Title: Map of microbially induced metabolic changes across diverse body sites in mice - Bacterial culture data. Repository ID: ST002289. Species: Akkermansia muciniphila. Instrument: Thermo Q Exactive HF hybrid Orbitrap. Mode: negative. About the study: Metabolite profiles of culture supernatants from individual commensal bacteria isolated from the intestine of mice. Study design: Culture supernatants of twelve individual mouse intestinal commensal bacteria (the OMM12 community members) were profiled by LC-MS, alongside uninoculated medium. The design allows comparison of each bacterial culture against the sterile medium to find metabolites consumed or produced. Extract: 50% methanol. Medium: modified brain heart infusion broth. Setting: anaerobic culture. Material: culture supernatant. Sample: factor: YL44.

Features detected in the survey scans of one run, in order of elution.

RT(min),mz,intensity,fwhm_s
6.86,146.982,2.3e4,11
6.86,390.059,2.2e4,14
6.86,492.819,1.5e4,7
6.86,550.777,9.3e3,4
6.86,104.933,8.5e3,10
6.86,415.200,8.2e3,16
6.86,509.174,8.0e3,3
6.86,188.887,8.0e3,13
6.86,324.019,6.6e3,5
6.86,401.962,6.4e3,7
6.87,366.873,6.4e4,7
6.87,225.061,4.4e4,15
6.87,248.886,4.0e4,11
6.87,434.860,3.8e4,5
6.87,266.061,3.7e4,11
6.87,155.009,3.1e4,5
6.87,422.835,2.9e4,7
6.87,424.832,2.8e4,7
6.87,300.883,2.4e4,7
6.87,380.850,2.4e4,7
6.87,456.049,2.1e4,8
6.87,286.176,1.9e4,8
6.87,382.847,1.8e4,5
6.87,104.961,1.5e4,13
6.87,586.239,1.5e4,7
6.87,490.822,1.5e4,6
6.87,516.824,1.3e4,5
6.87,303.971,1.0e4,6
6.87,478.031,9.9e3,5
6.87,368.870,9.9e3,4
6.87,142.981,9.9e3,6
6.87,519.202,9.7e3,5
6.87,376.828,8.9e3,7
6.87,508.792,8.5e3,3
6.87,560.806,7.8e3,5
6.87,506.795,7.6e3,4
6.87,300.971,7.1e3,7
6.87,338.865,7.1e3,7
6.87,392.007,7.0e3,7
6.87,514.007,6.8e3,4
6.88,432.863,5.1e4,6
6.88,316.873,4.3e4,7
6.88,111.020,3.9e4,5
6.88,500.850,3.0e4,5
6.88,324.888,1.9e4,7
6.88,502.847,1.8e4,5
6.88,392.876,1.7e4,7
6.88,448.837,1.7e4,6
6.88,256.901,1.6e4,9
6.88,318.870,1.5e4,7
6.88,568.838,1.4e4,5
6.88,410.044,1.1e4,7
6.88,450.834,1.1e4,6
6.88,347.046,1.0e4,7
6.88,570.835,9.5e3,4
6.88,558.809,9.2e3,5
6.88,458.046,8.8e3,13
6.88,636.825,7.7e3,3
6.88,459.994,7.2e3,8
6.88,297.972,7.2e3,5
6.88,222.996,6.7e3,3
6.90,322.892,6.7e4,8
6.90,254.904,5.4e4,9
6.90,390.879,4.9e4,5
6.90,112.977,1.8e4,5
6.90,112.976,1.5e4,11
6.90,452.847,1.5e4,6
6.90,512.876,1.5e4,8
6.90,527.213,9.1e3,11
6.90,584.812,8.3e3,3
6.90,528.850,7.2e3,10
6.90,662.827,7.1e3,9
6.91,510.879,5.4e4,8
6.91,384.860,3.7e4,9
6.91,578.866,3.0e4,9
6.91,458.866,2.9e4,9
6.91,526.853,2.5e4,8
6.91,112.979,1.9e4,3
6.91,112.993,1.8e4,3
6.91,460.863,1.4e4,5
6.91,386.857,1.3e4,5
6.91,646.854,1.2e4,9
6.91,150.055,1.1e4,14
6.91,524.036,1.0e4,6
6.91,520.834,8.5e3,4
6.91,580.863,8.4e3,9
6.91,327.905,6.6e3,3
6.91,467.079,6.4e3,7
6.91,368.032,6.3e3,11
6.92,249.807,3.3e4,5
6.92,594.840,1.3e4,8
6.92,59.971,8.5e3,6
6.92,180.927,8.1e3,18
6.93,112.977,1.9e4,2
6.93,112.994,1.7e4,11
6.93,112.979,1.5e4,10
6.94,113.007,6.4e4,3
6.94,129.975,1.8e4,36
6.94,732.242,7.5e3,5
6.95,596.268,4.6e4,8
